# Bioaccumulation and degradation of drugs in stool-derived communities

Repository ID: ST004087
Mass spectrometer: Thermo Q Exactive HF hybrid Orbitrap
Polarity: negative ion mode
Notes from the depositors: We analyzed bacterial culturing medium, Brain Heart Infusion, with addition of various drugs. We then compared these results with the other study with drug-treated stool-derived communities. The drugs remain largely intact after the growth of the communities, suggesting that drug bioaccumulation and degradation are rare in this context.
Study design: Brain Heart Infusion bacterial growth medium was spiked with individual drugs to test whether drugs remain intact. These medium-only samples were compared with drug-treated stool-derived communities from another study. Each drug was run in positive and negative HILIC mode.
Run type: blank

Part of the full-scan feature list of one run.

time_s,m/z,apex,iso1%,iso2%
154,115.9423,1.4e5,-,-
154,546.8361,9.0e4,-,-
154,274.8850,8.7e4,-,-
154,105.0185,7.3e4,-,-
154,293.0492,7.2e4,-,-
154,101.9405,4.9e4,-,-
154,401.9256,4.7e4,-,-
154,85.9456,4.4e4,-,-
154,115.9140,4.1e4,-,-
154,127.0141,3.4e4,-,-
154,302.5607,2.9e4,-,-
154,355.0202,2.5e4,-,-
154,152.9963,2.4e4,-,-
154,153.0299,2.1e4,-,-
155,113.0072,2.5e5,-,-
155,100.9510,1.5e5,-,-
155,368.9618,1.1e5,-,-
155,155.9907,8.0e4,-,-
155,144.9541,7.7e4,-,-
155,171.9312,7.2e4,-,-
155,436.9494,6.7e4,-,-
155,359.9536,4.2e4,-,-
155,456.8651,3.2e4,-,-
155,542.8220,3.2e4,-,-
155,83.9298,3.2e4,-,-
155,422.8166,2.4e4,-,-
155,232.9866,2.0e5,-,-
155,300.9742,1.7e5,-,-
155,116.9505,1.2e5,13,-
155,164.9988,1.1e5,-,-
155,88.0031,8.7e4,-,-
155,280.8984,6.2e4,-,-
155,215.0325,5.6e4,-,-
155,354.8288,3.9e4,-,-
155,115.9156,3.8e4,-,-
155,291.9664,3.8e4,-,-
155,446.9055,3.3e4,-,-
155,228.1238,2.5e4,-,-
155,130.9915,8.6e4,-,-
155,242.9424,8.3e4,-,-
155,310.9298,8.0e4,-,-
155,262.9119,7.9e4,-,-
155,378.9171,7.2e4,-,-
155,130.9358,5.3e4,-,-
155,257.8466,3.9e4,-,-
155,312.9287,3.7e4,-,-
155,115.9241,3.4e4,-,-
155,406.8465,2.9e4,-,-
156,118.9261,1.7e5,-,-
156,194.9239,1.4e5,-,-
156,256.8464,1.3e5,-,-
156,199.8507,8.9e4,-,-
156,294.8311,7.5e4,-,-
156,119.9067,6.6e4,-,-
156,119.9235,5.8e4,-,-
156,181.9890,5.1e4,-,-
156,175.9240,4.1e4,-,-
156,97.9304,4.1e4,-,-
156,165.8939,3.8e4,-,-
156,174.8634,3.6e4,-,-
156,137.8911,3.1e4,-,-
156,351.8677,3.0e4,-,-
156,136.8909,2.2e5,-,-
156,90.9327,8.1e4,-,-
156,135.8941,7.5e4,-,-
156,148.9181,7.2e4,-,-
156,200.8584,5.2e4,-,-
156,229.9008,4.8e4,-,-
156,218.8532,3.5e4,-,-
156,145.9302,3.5e4,-,-
156,209.9187,3.2e4,-,-
156,103.9362,2.9e4,-,-
156,289.8855,2.7e4,-,-
156,121.9038,2.7e4,-,-
156,101.9233,2.1e4,-,-
157,260.9163,1.6e5,-,-
157,335.8913,1.2e5,-,-
157,90.9876,8.3e4,-,-
157,100.9523,8.3e4,-,-
157,129.0186,8.0e4,-,-
157,144.9562,4.5e4,-,-
157,241.9136,4.4e4,-,-
157,286.8413,4.0e4,-,-
157,116.9326,3.9e4,-,-
157,403.8787,3.7e4,-,-
157,262.9787,3.2e4,-,-
157,102.9328,3.1e4,-,-
157,188.9124,2.9e4,-,-
157,456.8292,2.6e4,-,-
157,332.8467,2.5e4,-,-
157,353.8960,2.3e4,-,-
157,212.9106,2.5e5,-,-
157,102.9479,1.7e5,-,-
157,201.9058,1.4e5,-,-
157,163.8968,1.1e5,-,-
157,417.8551,3.8e4,-,-
157,284.8413,3.1e4,-,-
157,318.8737,2.7e4,-,-
157,390.8383,2.3e4,-,-
157,336.8589,5.9e4,-,-
157,338.8591,5.1e4,-,-
157,132.8995,3.7e4,-,-
157,136.8623,3.6e4,-,-
157,206.9055,3.1e4,-,-
157,196.9213,2.9e4,-,-
157,202.9060,2.6e4,-,-
157,343.8937,2.3e4,-,-
158,386.8416,8.3e4,-,-
158,408.8236,7.3e4,-,-
158,325.8624,4.5e4,-,-
158,89.9248,3.4e4,-,-
158,163.9281,3.0e4,-,-
158,190.8795,2.6e4,-,-
158,176.8837,2.2e4,-,-
158,197.8895,2.2e4,-,-
158,126.8802,2.2e4,-,-
158,240.9108,7.7e4,-,-
158,388.8421,5.6e4,-,-
158,159.9385,4.6e4,-,-
158,213.9106,2.9e4,-,-
158,303.8961,2.2e4,-,-
158,134.8646,7.8e4,-,-
158,87.9244,4.2e4,-,-
158,290.8538,3.8e4,-,-
158,138.9061,2.9e4,-,-
158,124.9542,2.8e4,-,-
158,210.9160,2.7e4,-,-
158,184.0069,2.5e4,-,-
159,160.9349,1.7e5,-,-
159,182.8961,5.6e4,-,-
159,122.9747,3.3e4,-,-
159,238.8700,3.0e4,-,-
159,321.0180,2.9e4,-,-
159,150.0012,2.5e4,-,-
159,128.9588,1.8e5,-,-
159,140.9853,1.2e5,-,-
159,306.9774,9.0e4,-,-
159,72.9922,6.4e4,-,-
159,192.9841,5.7e4,-,-
159,221.9027,4.1e4,-,-
159,103.0028,3.9e4,-,-
159,194.9995,2.8e4,-,-
159,130.9568,2.6e4,-,-
159,123.0192,2.5e4,-,-
159,257.9193,2.3e4,-,-
159,198.9662,2.2e4,-,-
159,214.8591,2.0e4,-,-
159,233.9298,2.3e5,-,-
159,188.9411,1.4e5,22,-
159,226.9605,1.2e5,-,-
159,185.9469,9.6e4,-,-
159,286.9510,9.0e4,-,-
159,202.9970,8.2e4,-,-
159,489.0141,7.1e4,-,-
159,185.0063,5.7e4,-,-
159,202.9286,5.7e4,-,-
159,135.0291,5.3e4,-,-
159,162.9305,4.5e4,-,-
159,508.9392,4.2e4,-,-
159,240.8707,4.2e4,-,-
159,228.9575,4.0e4,-,-
159,217.0126,3.9e4,-,-
159,271.8967,3.8e4,-,-
159,467.9447,3.2e4,-,-
159,235.9533,3.1e4,-,-
159,187.0971,3.1e4,-,-
159,215.0328,3.0e4,-,-
159,303.0275,3.0e4,-,-
159,239.0147,3.0e4,-,-
159,103.9194,2.7e4,-,-
159,165.0188,2.5e4,-,-
159,157.0111,2.3e4,-,-
159,365.0246,2.2e4,-,-
159,315.0277,2.2e4,-,-
159,234.8721,2.0e4,-,-
160,353.0384,2.3e5,-,-
160,372.9646,2.1e5,-,-
160,269.9699,1.4e5,-,-
160,190.9837,1.4e5,-,-
160,147.0292,1.3e5,-,-
160,287.0466,1.2e5,-,-
160,421.0262,1.2e5,-,-
160,186.9335,1.2e5,-,-
160,144.9911,1.0e5,-,-
160,355.0340,8.7e4,-,-
160,282.0429,8.5e4,-,-
160,351.0379,7.7e4,-,-
160,192.9993,6.9e4,-,-
160,146.9936,6.6e4,-,-
160,248.9219,6.5e4,-,-
160,174.9812,6.2e4,-,-
160,133.0135,6.0e4,-,-
160,159.0460,6.0e4,-,-
160,285.9642,5.6e4,-,-
160,142.9434,5.6e4,-,-
160,259.0012,5.3e4,-,-
160,189.9398,5.0e4,-,-
160,331.9695,4.4e4,-,-
160,382.9197,4.2e4,-,-
160,423.0220,3.7e4,-,-
160,316.9093,3.5e4,-,-
160,235.9816,3.5e4,-,-
160,235.9085,3.4e4,-,-
160,264.9345,3.4e4,-,-
160,179.9182,3.4e4,-,-
160,112.0396,3.3e4,-,-
160,564.9566,3.2e4,-,-
160,450.9082,3.1e4,-,-
160,203.9366,3.1e4,-,-
160,287.0325,2.9e4,-,-
160,249.9423,2.8e4,-,-
160,271.0213,2.6e4,-,-
160,167.0156,2.5e4,-,-
160,80.9740,2.4e4,-,-
160,335.0338,2.4e4,-,-
160,369.0360,2.4e4,-,-
160,333.0182,2.3e4,-,-
160,283.0214,2.2e4,-,-
160,111.0078,2.1e4,-,-
160,176.0372,2.1e4,-,-
160,179.0556,2.1e5,-,-
160,91.0583,1.3e5,-,-
160,157.9306,9.1e4,-,-
160,440.9520,9.1e4,-,-
160,234.9940,8.3e4,-,-
160,283.0508,7.2e4,-,-
160,241.0105,6.0e4,-,-
160,323.0138,4.7e4,-,-
160,194.9882,4.1e4,-,-
160,143.9513,4.0e4,-,-
160,210.9688,3.7e4,-,-
160,253.9799,3.6e4,-,-
160,171.9463,3.1e4,-,-
160,299.0159,2.9e4,-,-
160,235.0036,2.9e4,-,-
160,149.0070,2.9e4,-,-
160,355.0210,2.8e4,-,-
160,159.0657,2.8e4,-,-
160,237.8710,2.7e4,-,-
160,277.1843,2.6e4,-,-
160,138.9869,2.3e4,-,-
160,518.8948,2.3e4,-,-
160,319.0023,2.3e4,-,-
161,176.9975,7.0e4,-,-
161,147.9263,6.9e4,-,-
161,208.9342,4.1e4,-,-
161,152.9963,3.3e4,-,-
161,384.9215,3.1e4,-,-
161,119.0243,2.8e4,-,-
161,190.0505,2.6e4,-,-
161,204.9926,2.6e4,-,-
161,92.9275,2.5e4,-,-
161,146.9323,2.5e4,-,-
161,179.9722,2.4e4,-,-
161,195.9132,2.3e4,-,-
161,213.8795,2.0e5,-,-
161,90.9866,1.0e5,-,-
161,332.9223,2.8e4,-,-
161,146.9267,2.7e4,-,-
161,156.0298,2.6e4,-,-
161,267.0099,2.1e4,-,-
161,170.9437,9.9e4,-,-
161,109.0287,2.7e4,-,-
161,353.0245,2.5e4,-,-
161,137.8911,2.1e4,-,-
162,215.8766,8.2e4,-,-
162,136.9091,6.1e4,-,-
162,171.0068,2.9e4,-,-
162,172.8674,2.9e4,-,-
162,312.8364,2.4e4,-,-
162,170.9905,2.1e5,-,-
162,262.9118,5.6e4,-,-
162,259.9189,3.4e4,-,-
162,186.0379,3.1e4,-,-
162,290.8539,2.9e4,-,-
162,218.8532,2.8e4,-,-
162,191.9277,2.7e4,-,-
162,398.8868,2.6e4,-,-
162,158.0452,2.4e4,-,-
163,116.9055,8.2e4,-,-
163,254.9265,4.4e4,-,-
163,207.9309,4.0e4,-,-
163,472.8341,3.9e4,-,-
163,462.8786,3.5e4,-,-
163,403.8783,3.0e4,-,-
163,127.0393,3.0e4,-,-
163,165.8939,2.8e4,-,-
163,61.9788,2.5e4,-,-
163,149.0237,2.4e4,-,-
163,464.8794,2.1e4,-,-
163,132.8671,1.0e5,-,-
163,161.9130,5.3e4,-,-
163,136.8623,3.6e4,-,-
163,213.9106,2.7e4,-,-
164,180.8991,1.8e5,-,-
164,260.9163,1.3e5,-,-
164,408.8235,7.7e4,-,-
164,388.8416,5.8e4,-,-
164,280.8983,4.7e4,-,-
164,385.8735,4.3e4,-,-
164,148.9384,3.2e4,-,-
164,324.9080,2.9e4,-,-
164,145.9410,2.4e4,-,-
164,124.9542,2.2e4,-,-
164,327.9061,2.9e4,-,-
164,333.0181,2.6e4,-,-
164,318.8738,2.6e4,-,-
164,404.8464,2.3e4,-,-
164,86.9855,2.2e4,-,-
164,315.0277,2.2e4,-,-
164,386.8605,2.1e4,-,-
164,339.8385,2.1e4,-,-
164,396.8915,6.0e4,-,-
164,188.9976,3.4e4,-,-
164,102.9328,2.6e4,-,-
164,351.8678,2.5e4,-,-
164,148.9695,2.2e4,-,-
164,384.8968,2.2e4,-,-
165,140.9853,1.4e5,-,-
165,367.9067,9.1e4,-,-
165,197.9091,4.4e4,-,-
165,340.8358,4.2e4,-,-
165,197.8894,3.9e4,-,-
165,315.8334,3.7e4,-,-
165,196.9213,2.7e4,-,-
165,185.9156,2.7e4,-,-
165,222.9996,2.6e4,-,-
165,176.8837,2.5e4,-,-
165,234.8722,2.4e4,-,-
165,142.9810,5.0e4,-,-
165,121.9433,4.9e4,-,-
165,248.8871,4.8e4,-,-
165,417.8546,4.4e4,-,-
165,372.8080,4.1e4,-,-
165,343.8935,2.7e4,-,-
165,236.8872,2.3e4,-,-
165,328.9039,1.1e5,-,-
165,207.9183,1.1e5,-,-
165,349.8673,7.5e4,-,-
165,264.8820,6.3e4,-,-
165,174.8866,5.9e4,-,-
165,325.8442,3.9e4,-,-
165,257.8566,3.7e4,-,-
165,310.9310,3.3e4,-,-
165,435.8940,3.0e4,-,-
165,241.9136,3.0e4,-,-
165,410.8234,2.7e4,-,-
165,237.8975,2.6e4,-,-
165,138.9061,2.6e4,-,-
165,406.8465,2.3e4,-,-
165,410.8634,2.2e4,-,-
165,146.9702,2.2e4,-,-
165,275.8797,2.2e4,-,-
165,170.8703,4.9e4,-,-
165,160.8414,4.7e4,-,-
165,275.9061,4.4e4,-,-
165,474.8345,3.9e4,-,-
165,330.8993,3.9e4,-,-
165,170.8327,3.6e4,-,-
165,158.9780,3.3e4,-,-
165,86.0239,2.9e4,-,-
165,317.8304,2.7e4,-,-
165,305.8851,2.5e4,-,-
166,119.9462,1.3e5,-,-
166,163.8968,8.9e4,-,-
166,174.8635,2.7e4,-,-
166,135.0099,2.4e4,-,-
166,224.9989,2.3e4,-,-
166,240.9108,1.3e5,-,-
166,332.8696,4.8e4,-,-
166,209.9187,3.1e4,-,-
166,188.9124,2.9e4,-,-
166,387.1150,2.5e4,-,-
166,189.8577,2.5e4,-,-
166,172.0883,2.1e5,14,-
166,164.9565,1.6e5,-,-
166,240.0763,8.7e4,-,-
166,232.9443,7.4e4,-,-
166,104.9530,6.7e4,-,-
166,172.9408,3.9e4,-,-
166,112.0032,3.5e4,-,-
166,187.8606,3.5e4,-,-
166,308.0637,3.4e4,-,-
166,301.0119,3.2e4,-,-
166,198.9662,2.7e4,-,-
166,116.9228,2.6e4,-,-
166,227.1400,2.3e4,-,-
166,146.0241,2.1e4,-,-
166,163.0143,2.1e4,-,-
167,286.0682,4.6e4,-,-
167,172.8299,3.0e4,-,-
167,280.9891,2.9e4,-,-
167,186.0767,2.7e4,-,-
167,205.0090,2.5e4,-,-
167,293.1760,2.2e4,-,-
167,218.0805,1.5e5,-,-
167,149.0863,6.2e4,-,-
167,234.1578,3.4e4,-,-
167,280.1368,1.3e5,-,-
167,311.0167,1.2e5,-,-
